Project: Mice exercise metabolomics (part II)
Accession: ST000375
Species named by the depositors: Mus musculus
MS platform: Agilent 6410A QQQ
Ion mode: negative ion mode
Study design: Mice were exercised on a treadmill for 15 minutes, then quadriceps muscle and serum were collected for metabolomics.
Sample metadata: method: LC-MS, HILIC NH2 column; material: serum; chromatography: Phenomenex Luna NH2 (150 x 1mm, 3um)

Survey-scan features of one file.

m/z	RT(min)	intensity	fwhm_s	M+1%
136.935	11.86	1.1e3	55	-
326.028	11.87	8.7e2	24	-
331.104	11.87	7.5e2	15	-
171.139	11.89	1.4e3	83	-
195.034	11.89	1.2e3	76	-
132.869	11.89	7.6e2	66	-
180.996	11.91	6.8e2	22	-
271.088	11.91	6.6e2	17	-
168.837	11.92	1.1e3	112	-
173.959	11.94	8.0e2	58	-
214.913	11.94	7.0e2	18	-
159.847	11.96	6.9e2	18	-
284.268	11.97	7.1e2	59	-
256.237	11.99	1.0e3	16	-
212.930	11.99	9.1e2	21	-
250.981	12.01	1.4e3	22	-
174.955	12.01	1.2e3	58	-
331.106	12.01	1.0e3	12	-
152.884	12.01	8.1e2	32	-
134.866	12.01	7.2e2	7	-
274.051	12.04	2.0e3	9	-
129.091	12.07	9.9e2	13	-
199.171	12.11	1.1e3	55	-
470.253	12.11	8.9e2	23	-
326.026	12.11	7.1e2	20	-
292.891	12.12	8.4e2	6	-
209.065	12.12	7.4e2	36	-
230.986	12.12	6.9e2	23	-
116.965	12.14	9.3e2	26	-
330.976	12.17	7.8e2	23	-
501.261	12.17	6.9e2	56	-
314.905	12.17	6.7e2	14	-
967.999	12.21	7.2e2	28	-
174.957	12.22	9.0e2	8	-
341.033	12.26	7.0e2	41	-
276.051	12.27	1.1e3	40	-
263.054	12.29	1.5e3	37	-
327.015	12.29	1.0e3	25	-
472.245	12.29	8.2e2	28	-
129.093	12.29	7.5e2	50	-
317.096	12.29	7.2e2	14	-
330.921	12.31	1.3e3	38	-
159.844	12.32	1.2e3	25	-
176.984	12.32	1.0e3	18	-
132.870	12.34	8.8e2	17	-
196.905	12.34	7.0e2	24	-
255.824	12.34	6.9e2	52	-
214.917	12.36	1.0e3	23	-
292.892	12.36	8.2e2	8	-
341.037	12.36	7.1e2	10	-
248.044	12.37	1.9e3	70	-
345.090	12.37	1.7e3	117	-
326.021	12.37	6.9e2	9	-
195.037	12.39	1.0e3	12	-
174.957	12.41	8.8e2	8	-
250.041	12.44	8.8e2	25	-
285.100	12.47	1.4e3	53	-
130.993	12.47	8.0e2	31	-
174.830	12.47	6.9e2	36	-
311.910	12.47	6.6e2	52	-
339.034	12.51	1.9e3	63	-
250.981	12.52	1.4e3	62	-
331.105	12.52	1.4e3	28	-
288.070	12.54	8.9e2	5	-
172.832	12.56	1.2e3	143	-
134.865	12.56	9.5e2	6	-
341.034	12.56	8.4e2	8	-
170.833	12.57	1.5e3	90	-
388.132	12.57	9.6e2	56	-
489.282	12.57	6.7e2	12	-
880.023	12.59	9.0e2	50	-
503.271	12.59	8.0e2	15	-
227.202	12.61	7.3e2	65	-
310.904	12.61	7.2e2	23	-
389.118	12.61	6.7e2	12	-
316.064	12.66	1.0e3	73	-
132.870	12.66	7.8e2	29	-
115.077	12.67	1.7e3	43	-
212.931	12.67	6.6e2	12	-
327.023	12.69	1.3e3	5	-
470.254	12.69	1.0e3	15	-
252.980	12.69	7.1e2	11	-
209.936	12.71	1.8e3	35	-
326.031	12.71	9.6e2	13	-
347.091	12.71	9.1e2	48	-
116.965	12.71	7.9e2	14	-
489.278	12.72	9.7e2	79	-
250.984	12.74	1.3e3	10	-
330.080	12.74	1.1e3	90	-
116.967	12.74	7.5e2	26	-
661.370	12.74	6.6e2	57	-
470.257	12.76	1.3e3	88	-
968.005	12.77	8.4e2	48	-
329.095	12.77	8.0e2	53	-
193.057	12.79	1.1e3	17	-
503.279	12.79	7.9e2	8	-
198.953	12.79	6.7e2	25	-
136.892	12.81	1.4e3	122	-
121.030	12.81	9.2e2	54	-
248.043	12.82	1.5e3	8	-
268.901	12.82	9.4e2	68	-
366.886	12.82	7.4e2	28	-
513.292	12.82	7.1e2	50	-
214.915	12.84	1.2e3	25	-
212.928	12.84	7.6e2	5	-
201.803	12.84	7.0e2	24	-
997.014	12.87	1.0e3	123	-
364.890	12.89	1.2e3	28	-
270.935	12.89	6.7e2	7	-
248.045	12.91	1.8e3	24	-
196.907	12.91	1.2e3	11	-
314.907	12.91	8.4e2	48	-
250.040	12.91	6.9e2	14	-
289.911	12.92	8.4e2	29	-
263.054	12.94	1.3e3	38	-
235.182	12.94	8.4e2	21	-
503.279	12.94	8.1e2	7	-
257.925	12.94	6.7e2	44	-
174.955	12.96	1.8e3	31	-
330.921	12.96	1.5e3	16	-
256.237	12.96	1.0e3	66	-
173.959	12.96	8.7e2	24	-
135.972	12.96	6.7e2	24	-
168.836	12.97	8.2e2	19	-
161.843	12.99	1.3e3	66	-
136.937	12.99	1.2e3	24	-
164.837	12.99	1.0e3	49	-
195.033	13.01	1.2e3	16	-
288.068	13.01	9.9e2	30	-
212.930	13.02	8.1e2	10	-
341.033	13.02	7.8e2	57	-
336.898	13.04	1.5e3	24	-
276.052	13.04	9.9e2	29	-
211.932	13.04	8.9e2	98	-
250.041	13.04	7.1e2	7	-
194.907	13.06	2.0e3	152	-
364.889	13.06	1.6e3	12	-
503.271	13.06	8.3e2	19	-
271.160	13.06	8.0e2	12	-
159.846	13.07	1.2e3	39	-
132.872	13.07	8.6e2	14	-
208.071	13.09	1.0e3	94	-
310.902	13.09	9.8e2	27	-
289.909	13.09	8.5e2	5	-
880.022	13.09	8.4e2	28	-
177.037	13.09	8.3e2	24	-
515.287	13.09	8.1e2	16	-
164.837	13.11	1.1e3	4	-
193.053	13.11	9.5e2	4	-
388.132	13.11	7.2e2	8	-
130.992	13.11	6.8e2	6	-
332.916	13.12	7.9e2	13	-
312.908	13.14	1.6e3	58	-
209.069	13.16	7.9e2	13	-
195.039	13.17	1.1e3	8	-
159.850	13.17	1.0e3	16	-
515.278	13.17	6.7e2	7	-
170.838	13.21	1.4e3	7	-
212.937	13.21	8.2e2	7	-
339.038	13.22	1.4e3	30	-
314.912	13.22	8.4e2	8	-
330.085	13.22	8.1e2	6	-
227.203	13.24	6.7e2	7	-
141.019	13.26	1.9e3	28	-
250.981	13.26	1.5e3	30	-
214.914	13.26	1.4e3	13	-
285.100	13.26	1.3e3	16	-
705.989	13.26	7.8e2	6	-
316.067	13.26	7.8e2	34	-
274.057	13.27	1.8e3	8	-
331.108	13.27	1.0e3	35	-
176.050	13.27	9.9e2	10	-
168.838	13.27	9.7e2	42	-
330.924	13.29	1.0e3	23	-
263.058	13.29	8.8e2	16	-
209.938	13.31	2.0e3	12	-
261.060	13.31	1.9e3	12	-
364.894	13.31	1.6e3	9	-
417.078	13.31	6.8e2	20	-
160.843	13.32	2.3e3	11	-
261.057	13.32	2.0e3	27	-
171.139	13.32	1.2e3	27	-
136.891	13.32	1.2e3	10	-
287.912	13.34	1.6e3	9	-
366.886	13.34	1.0e3	24	-
157.125	13.36	2.2e3	110	-
270.937	13.36	7.8e2	8	-
170.834	13.37	1.7e3	25	-
164.836	13.37	9.4e2	9	-
141.017	13.39	1.5e3	10	-
487.283	13.39	1.5e3	98	-
172.834	13.39	1.3e3	75	-
327.019	13.39	1.2e3	48	-
159.845	13.39	1.1e3	21	-
173.960	13.39	1.1e3	63	-
193.056	13.39	8.8e2	26	-
334.150	13.39	6.7e2	25	-
196.903	13.41	1.0e3	21	-
270.899	13.41	7.5e2	4	-
274.053	13.42	1.7e3	52	-
336.901	13.42	1.5e3	34	-
227.203	13.42	6.9e2	13	-
312.908	13.46	2.0e3	21	31
195.035	13.46	1.1e3	57	-
316.061	13.46	7.8e2	8	-
174.831	13.46	7.5e2	16	-
209.066	13.46	6.8e2	27	-
289.911	13.47	1.2e3	23	-
214.917	13.47	1.1e3	18	-
161.844	13.49	1.2e3	23	-
132.870	13.49	9.8e2	32	-
880.022	13.49	7.4e2	159	-
290.908	13.51	1.2e3	24	-
271.161	13.51	7.7e2	36	-
287.914	13.52	2.2e3	17	-
268.904	13.52	1.3e3	45	-
199.173	13.52	6.9e2	29	-
329.091	13.52	6.8e2	27	-
263.054	13.54	8.8e2	14	-
289.907	13.54	8.2e2	14	-
235.182	13.54	7.4e2	31	-
92.928	13.54	6.9e2	15	-
174.956	13.56	2.1e3	61	-
196.907	13.56	1.0e3	11	-
172.837	13.56	1.0e3	14	-
212.932	13.56	9.9e2	15	-
194.909	13.57	2.3e3	7	-
276.050	13.57	1.0e3	18	-
489.275	13.57	9.5e2	11	-
501.264	13.57	8.5e2	50	-
283.265	13.59	2.2e3	27	-
115.078	13.59	1.3e3	125	-
198.958	13.59	8.8e2	20	-
433.294	13.59	7.7e2	26	-
257.819	13.61	7.5e2	39	-
177.034	13.61	6.6e2	14	-
285.099	13.62	1.1e3	9	-
171.143	13.62	1.1e3	16	-
255.825	13.64	9.3e2	19	-
176.046	13.64	9.3e2	13	-
328.044	13.64	8.9e2	9	-
193.053	13.64	7.8e2	8	-
330.919	13.64	6.8e2	4	-
736.031	13.66	1.0e3	8	-
619.991	13.66	6.7e2	7	-
684.081	13.67	1.2e3	10	36
778.019	13.67	7.1e2	13	-
598.014	13.67	6.9e2	10	-
248.046	13.69	1.1e3	23	-
129.093	13.69	8.7e2	36	-
121.031	13.69	8.4e2	64	-
258.926	13.72	2.0e3	10	-
501.267	13.72	9.3e2	48	-
235.188	13.72	8.9e2	13	-
257.825	13.72	7.3e2	11	-
270.945	13.72	6.8e2	10	-
177.039	13.74	6.9e2	16	-
347.092	13.74	6.9e2	21	-
274.057	13.76	1.6e3	10	-
196.905	13.77	1.4e3	9	-
339.035	13.77	1.3e3	15	-
268.907	13.77	1.2e3	7	-
170.838	13.77	9.4e2	7	-
263.057	13.77	8.2e2	24	-
208.074	13.77	7.3e2	14	-
297.826	13.77	6.9e2	18	-
364.894	13.79	1.7e3	8	-
230.989	13.79	6.6e2	20	-
272.885	13.81	9.5e2	40	-
174.833	13.82	7.3e2	36	-
212.935	13.84	1.0e3	9	-
276.055	13.84	7.2e2	5	-
855.978	13.84	7.0e2	132	-
193.057	13.86	7.1e2	28	-
285.100	13.87	1.1e3	24	-
270.938	13.87	7.3e2	9	-
143.109	13.89	1.6e3	72	-
330.922	13.89	1.0e3	23	-
270.899	13.89	7.9e2	16	-
433.295	13.91	8.3e2	16	-
461.274	13.92	8.9e2	6	-
698.080	13.96	1.5e3	14	27
314.907	13.96	9.2e2	22	-
168.840	13.99	8.3e2	22	-
705.992	13.99	7.7e2	75	-
253.021	13.99	6.9e2	11	-
261.059	14.02	1.7e3	81	-
290.908	14.02	1.1e3	11	-
489.282	14.02	1.0e3	57	-
214.914	14.06	1.4e3	16	-
341.035	14.07	7.1e2	33	-
290.912	14.11	1.0e3	23	-
271.161	14.11	7.5e2	29	-
209.068	14.11	7.2e2	9	-
174.958	14.12	1.5e3	38	-
196.907	14.12	1.4e3	12	-
339.039	14.12	1.1e3	9	-
176.050	14.12	1.1e3	10	-
327.020	14.12	1.0e3	62	-
270.941	14.12	8.4e2	16	-
195.907	14.14	8.6e2	70	-
345.092	14.14	8.3e2	58	-
257.821	14.16	1.0e3	53	-
325.021	14.17	2.2e3	52	-
330.926	14.17	1.1e3	10	-
488.278	14.17	7.9e2	19	-
241.219	14.17	6.7e2	27	-
132.871	14.21	9.8e2	12	-
250.981	14.21	9.2e2	16	-
433.299	14.21	8.5e2	8	-
176.047	14.22	1.2e3	21	-
339.035	14.24	1.2e3	95	-
488.287	14.24	7.5e2	29	-
310.902	14.26	1.8e3	40	-
227.205	14.26	7.0e2	12	-
219.846	14.29	7.1e2	38	-
256.238	14.31	1.2e3	34	-
501.260	14.31	8.1e2	5	-
364.894	14.32	2.2e3	12	-
285.102	14.32	1.0e3	36	-
274.053	14.36	9.7e2	20	-
461.275	14.36	7.2e2	19	-
170.834	14.37	1.3e3	46	-
327.022	14.37	8.0e2	12	-
161.844	14.39	1.4e3	43	-
141.020	14.39	7.2e2	56	-
193.056	14.39	6.6e2	15	-
171.140	14.41	1.1e3	67	-
168.838	14.41	8.6e2	31	-
519.278	14.41	6.7e2	24	-
313.913	14.42	7.5e2	12	-
235.183	14.46	8.4e2	42	-
292.894	14.47	2.2e3	60	-
255.824	14.47	9.9e2	49	-
352.860	14.47	6.7e2	68	-
489.274	14.49	9.4e2	5	-
290.909	14.49	9.2e2	17	-
341.030	14.51	7.2e2	9	-
201.803	14.51	7.2e2	12	-
196.908	14.52	1.4e3	9	-
211.934	14.54	9.5e2	29	-
274.883	14.54	8.5e2	53	-
193.060	14.54	6.6e2	9	-
132.870	14.56	1.0e3	43	-
396.865	14.56	8.1e2	29	-
270.901	14.57	1.0e3	12	-
173.962	14.57	9.2e2	13	-
257.927	14.57	8.0e2	32	-
501.266	14.61	8.4e2	40	-
433.295	14.62	1.1e3	32	-
444.239	14.62	7.6e2	17	-
235.181	14.62	6.7e2	9	-
159.847	14.64	1.8e3	78	-
271.163	14.64	7.0e2	15	-
250.985	14.66	9.1e2	7	-
121.031	14.66	7.1e2	35	-
332.918	14.66	7.0e2	10	-
116.966	14.66	7.0e2	10	-
170.836	14.67	1.3e3	31	-
209.070	14.67	7.2e2	36	-
433.300	14.69	1.1e3	28	34
227.209	14.69	7.7e2	12	-
132.876	14.69	6.8e2	7	-
219.853	14.69	6.7e2	7	-
292.896	14.71	2.0e3	7	-
164.840	14.71	1.3e3	14	-
366.889	14.72	1.5e3	85	-
263.055	14.72	7.9e2	26	-
268.903	14.74	1.6e3	68	-
330.921	14.74	1.4e3	28	-
311.909	14.74	9.4e2	44	-
299.821	14.74	6.6e2	17	-
290.914	14.76	9.5e2	11	-
270.941	14.76	9.2e2	12	-
396.867	14.77	8.1e2	21	-
290.910	14.79	1.0e3	29	-
208.074	14.79	9.6e2	54	-
806.989	14.79	8.2e2	143	-
505.273	14.79	6.6e2	21	-
195.034	14.81	9.9e2	32	-
332.916	14.81	7.5e2	11	-
196.905	14.82	1.6e3	26	-
311.907	14.82	9.3e2	16	-
257.823	14.84	1.1e3	32	-
250.980	14.84	8.3e2	12	-
272.887	14.86	1.9e3	26	-
174.956	14.86	9.4e2	13	-
214.917	14.89	1.5e3	74	-
176.047	14.89	1.1e3	46	-
257.926	14.89	8.4e2	17	-
171.142	14.91	9.1e2	9	-
325.019	14.94	1.5e3	14	-
211.933	14.94	9.9e2	16	-
285.101	14.94	9.5e2	49	-
198.957	14.94	9.3e2	23	-
219.848	14.96	8.0e2	13	-
488.286	14.97	7.6e2	22	-
174.061	14.97	6.9e2	23	-
136.893	14.99	1.7e3	123	-
199.171	14.99	8.2e2	49	-
